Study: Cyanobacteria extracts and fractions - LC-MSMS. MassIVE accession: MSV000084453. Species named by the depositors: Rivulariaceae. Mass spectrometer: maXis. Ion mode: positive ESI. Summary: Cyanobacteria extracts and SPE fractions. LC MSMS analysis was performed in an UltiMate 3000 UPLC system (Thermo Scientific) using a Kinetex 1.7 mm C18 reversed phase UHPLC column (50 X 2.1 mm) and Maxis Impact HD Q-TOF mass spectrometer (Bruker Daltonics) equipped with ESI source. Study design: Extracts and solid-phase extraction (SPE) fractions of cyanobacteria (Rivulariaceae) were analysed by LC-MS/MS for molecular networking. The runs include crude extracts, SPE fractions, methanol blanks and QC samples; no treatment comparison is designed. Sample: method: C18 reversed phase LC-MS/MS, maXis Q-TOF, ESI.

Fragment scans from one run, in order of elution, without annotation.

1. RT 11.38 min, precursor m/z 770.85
90.95:3 158.94:22 162.98:2 200.93:2 204.04:2 226.94:100 227.94:4 228.94:3 294.93:6 298.96:3 362.92:16 430.91:10 431.91:2 497.02:2

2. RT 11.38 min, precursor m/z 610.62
158.94:14 200.93:44 226.93:12 281.28:32 282.27:100 283.27:18 299.29:52 300.30:13 309.32:27 310.30:88 311.30:19 327.33:49 565.57:45 566.57:17

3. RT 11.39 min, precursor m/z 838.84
90.95:6 158.94:14 200.93:4 226.94:100 227.94:3 294.93:5 296.98:3 362.92:36 362.99:2 430.91:24 432.91:2 498.89:7 566.89:2 587.55:4

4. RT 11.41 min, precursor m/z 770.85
90.95:4 158.94:26 161.00:2 205.02:2 226.94:100 228.94:3 292.94:2 294.93:9 314.94:2 362.92:24 363.92:2 430.91:12 435.10:2 633.16:3

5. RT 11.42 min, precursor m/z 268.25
70.04:12 83.05:14 97.07:14 102.10:14 156.16:15 186.20:100 198.97:14 226.24:78 227.12:13 268.25:24

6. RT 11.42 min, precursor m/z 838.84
90.95:3 158.94:14 200.93:3 226.94:100 227.94:5 292.95:3 294.93:9 362.92:44 417.11:2 430.91:28 498.90:10 502.95:2 566.88:5 634.88:3

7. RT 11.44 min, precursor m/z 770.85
90.95:4 107.94:2 158.94:15 200.93:3 226.94:100 227.94:4 228.94:4 292.95:2 294.93:9 362.92:20 430.91:13 433.00:2 498.90:4 568.98:2

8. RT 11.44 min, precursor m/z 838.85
158.94:12 200.93:3 226.93:100 227.94:2 228.94:2 294.93:12 350.97:2 362.92:37 363.92:3 430.91:30 431.90:3 498.90:6 566.89:4 836.55:2

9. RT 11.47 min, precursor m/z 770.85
90.95:5 158.94:18 200.93:3 226.93:100 227.94:4 292.95:3 294.93:6 296.98:3 362.92:22 364.97:2 383.02:2 430.91:8 437.19:2 633.15:2

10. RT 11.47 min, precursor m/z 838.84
90.95:3 158.94:19 175.01:3 181.06:3 226.93:100 227.94:3 268.95:3 294.93:20 298.96:3 362.92:45 430.91:30 472.97:3 498.89:4 566.87:3

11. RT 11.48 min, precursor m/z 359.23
90.95:40 145.97:5 158.94:35 226.93:17 357.19:8 359.23:100

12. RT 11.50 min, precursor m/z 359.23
90.95:56 154.97:5 156.96:5 158.94:42 357.20:6 359.23:100

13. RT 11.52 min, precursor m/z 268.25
83.06:17 102.09:13 114.10:14 132.96:23 186.20:67 225.22:15 226.24:100 227.24:21 268.25:25

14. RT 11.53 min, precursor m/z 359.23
90.95:55 156.97:16 157.97:6 158.94:28 293.12:6 357.20:13 359.23:100

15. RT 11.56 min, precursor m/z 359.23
90.95:44 156.96:11 158.94:34 222.96:5 226.93:5 357.20:9 359.23:100

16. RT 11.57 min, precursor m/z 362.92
90.95:100 147.10:2 158.94:64 161.00:2 226.93:28 228.01:2 360.23:2 361.14:5 361.22:3 363.17:2

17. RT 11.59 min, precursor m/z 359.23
90.95:19 156.97:8 158.94:16 222.96:5 226.93:14 291.11:6 357.15:5 357.19:6 359.18:13 359.23:100

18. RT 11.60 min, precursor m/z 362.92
90.95:100 156.97:5 158.94:84 161.00:6 226.93:23 227.01:4 303.10:2 360.24:8 361.14:4 361.23:2

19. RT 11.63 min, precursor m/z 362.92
90.95:100 92.95:3 156.97:8 158.94:77 161.00:7 226.94:22 231.08:2 295.09:4 360.23:5 361.14:3 361.19:4 361.23:8 363.15:4

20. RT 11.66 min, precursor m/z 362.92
90.95:100 91.95:3 156.96:8 158.94:90 159.94:5 161.00:5 226.94:28 226.97:3 360.24:7 361.14:4 361.23:4 363.13:2

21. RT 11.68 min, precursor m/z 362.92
90.95:100 156.97:2 158.94:61 160.99:3 216.08:2 224.97:2 226.93:23 227.01:2 305.13:2 360.23:3 361.14:2 361.18:2 363.17:2 363.20:2

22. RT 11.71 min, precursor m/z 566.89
90.95:32 156.97:2 158.94:68 159.95:2 161.00:2 226.93:100 227.94:3 228.94:2 282.27:5 283.26:3 309.31:2 310.30:5 311.30:2 362.91:4

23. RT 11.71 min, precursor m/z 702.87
90.95:7 158.94:34 160.99:2 216.91:2 226.93:100 227.94:6 228.94:2 294.93:9 296.98:2 298.97:2 362.92:14 430.90:4 551.33:2 701.03:2

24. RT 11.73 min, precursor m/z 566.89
90.95:22 156.97:3 158.94:73 159.95:2 176.95:2 226.94:100 227.01:2 227.94:5 228.94:2 282.27:7 283.27:2 310.30:5 327.32:3 362.91:2

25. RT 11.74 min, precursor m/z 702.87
90.95:7 156.96:2 158.94:32 160.99:2 198.94:2 200.94:2 226.93:100 227.94:3 294.93:5 362.92:10 363.92:2 430.91:5 495.26:2 699.60:2

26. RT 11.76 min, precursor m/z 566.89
90.95:36 156.96:6 158.94:67 159.95:2 161.00:4 226.93:100 227.94:3 228.99:2 282.26:6 294.93:5 310.30:8 311.30:4 327.33:2 362.92:3

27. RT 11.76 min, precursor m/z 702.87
90.95:4 158.94:28 226.93:100 227.94:5 230.97:3 294.93:3 299.11:2 362.92:16 363.92:2 403.19:2 430.91:3

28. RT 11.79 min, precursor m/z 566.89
90.95:27 158.94:80 161.00:3 162.98:4 226.93:100 227.93:2 282.26:4 294.93:3 296.97:2 310.30:7 311.29:2 327.33:2 362.92:2 564.61:2

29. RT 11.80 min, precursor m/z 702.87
90.95:5 158.94:18 226.93:100 227.94:4 228.94:2 230.97:1 233.00:1 294.93:3 296.99:2 299.11:1 362.92:14 430.91:4 568.98:2 663.46:2

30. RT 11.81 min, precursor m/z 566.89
90.95:33 158.94:70 161.00:5 162.98:3 184.96:3 226.94:100 227.94:4 228.94:3 282.27:5 294.93:2 310.30:8 327.32:4 362.91:3 362.99:2

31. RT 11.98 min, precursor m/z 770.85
90.95:4 158.94:23 161.00:3 226.94:100 227.94:3 294.93:9 296.98:2 306.00:2 362.92:20 363.92:2 430.91:11 431.33:2 437.19:2 633.15:4

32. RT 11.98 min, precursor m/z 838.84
90.95:7 158.94:18 226.93:100 227.94:6 228.94:3 294.93:12 297.02:6 328.99:3 362.92:37 430.91:41 431.91:3 498.90:5 566.89:3 839.06:3

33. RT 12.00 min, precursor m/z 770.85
90.95:6 158.94:19 226.93:100 227.94:5 294.93:14 298.96:5 309.15:2 362.92:23 363.92:3 430.91:12 431.91:4 432.91:2 432.96:2 633.15:3

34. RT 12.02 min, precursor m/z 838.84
90.95:4 132.97:2 158.94:12 226.94:100 294.92:7 305.04:2 362.92:36 363.92:4 369.02:3 430.90:30 498.89:7 566.90:3 633.02:2

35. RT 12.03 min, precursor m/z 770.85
90.95:2 158.94:21 200.93:2 226.93:100 227.94:2 228.94:2 294.93:10 295.08:2 298.97:2 323.99:2 362.92:21 430.90:8 635.15:2 671.85:2

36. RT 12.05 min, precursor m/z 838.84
90.95:4 158.94:20 226.94:100 292.95:3 294.93:14 362.92:44 413.08:3 424.98:3 430.91:31 431.91:3 432.95:3 432.99:5 493.05:3 498.90:6

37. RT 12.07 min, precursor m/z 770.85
90.95:4 156.97:3 158.94:18 200.93:4 226.93:100 227.94:4 292.95:6 294.93:7 296.98:3 336.93:3 362.92:24 430.91:8

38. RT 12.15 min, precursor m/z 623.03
158.94:5 331.94:12 351.95:8 393.96:14 413.97:10 415.96:11 455.98:16 457.98:5 475.99:15 477.99:30 540.00:85 541.00:12 558.01:28 623.03:100

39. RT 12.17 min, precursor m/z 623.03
226.93:7 329.95:6 331.95:7 393.96:18 413.97:9 415.96:9 455.98:15 457.98:6 475.99:10 477.99:32 540.00:72 541.01:7 558.01:19 623.03:100

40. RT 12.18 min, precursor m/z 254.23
83.06:7 95.06:5 97.07:14 98.07:7 114.10:5 151.12:4 175.10:3 184.87:9 210.20:8 212.22:100 213.10:3 213.22:13 227.13:3 254.23:10

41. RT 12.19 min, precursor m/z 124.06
83.03:33 96.05:5 98.03:4 106.04:8 107.03:22 120.06:4 122.07:6 124.06:100

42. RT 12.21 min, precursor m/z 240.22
81.04:3 83.05:5 85.07:3 86.07:8 97.07:7 100.08:6 111.09:5 114.10:10 123.09:6 128.12:10 197.18:9 198.20:100 199.21:14 240.22:12

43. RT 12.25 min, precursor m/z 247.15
83.03:2 107.03:6 124.06:100 125.06:5 147.07:1 148.06:21 149.07:2 165.09:11 189.09:3

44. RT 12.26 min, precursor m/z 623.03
290.92:5 331.94:8 351.95:7 393.96:14 413.97:14 415.97:10 455.98:16 457.98:6 475.99:18 477.98:30 540.00:82 541.00:10 558.01:25 623.03:100

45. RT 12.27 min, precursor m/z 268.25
83.05:18 97.07:9 100.09:8 111.09:5 124.06:11 137.11:5 148.07:6 156.15:5 186.20:23 224.22:7 226.24:100 227.24:23 228.25:5 268.25:19

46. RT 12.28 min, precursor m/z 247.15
66.00:2 83.03:3 107.03:11 124.06:100 125.06:3 133.95:3 135.95:6 136.94:2 145.94:2 148.06:27 165.09:10 189.10:4 212.86:2 230.87:2

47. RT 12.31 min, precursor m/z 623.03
289.93:6 331.94:8 351.95:5 393.96:17 413.97:12 415.97:13 455.98:14 457.98:5 475.99:16 477.99:30 540.00:80 541.01:11 558.02:27 623.03:100

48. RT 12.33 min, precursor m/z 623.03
289.93:6 331.94:9 351.95:7 393.96:19 413.97:11 415.97:11 455.98:14 457.98:5 475.99:21 477.98:31 540.00:80 541.01:10 558.02:27 623.03:100

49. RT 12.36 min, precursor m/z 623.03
289.93:5 331.94:10 351.95:7 393.96:20 413.97:12 415.97:12 455.98:15 475.99:19 477.98:31 540.00:81 541.01:8 558.01:25 559.02:4 623.03:100

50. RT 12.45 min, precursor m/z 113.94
71.92:8 72.91:100 73.90:6 89.00:5 90.92:37 100.92:15

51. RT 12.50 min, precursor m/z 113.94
59.90:4 71.92:4 72.91:100 90.92:41 100.91:8

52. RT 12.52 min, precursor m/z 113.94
72.91:100 90.92:33 100.92:14
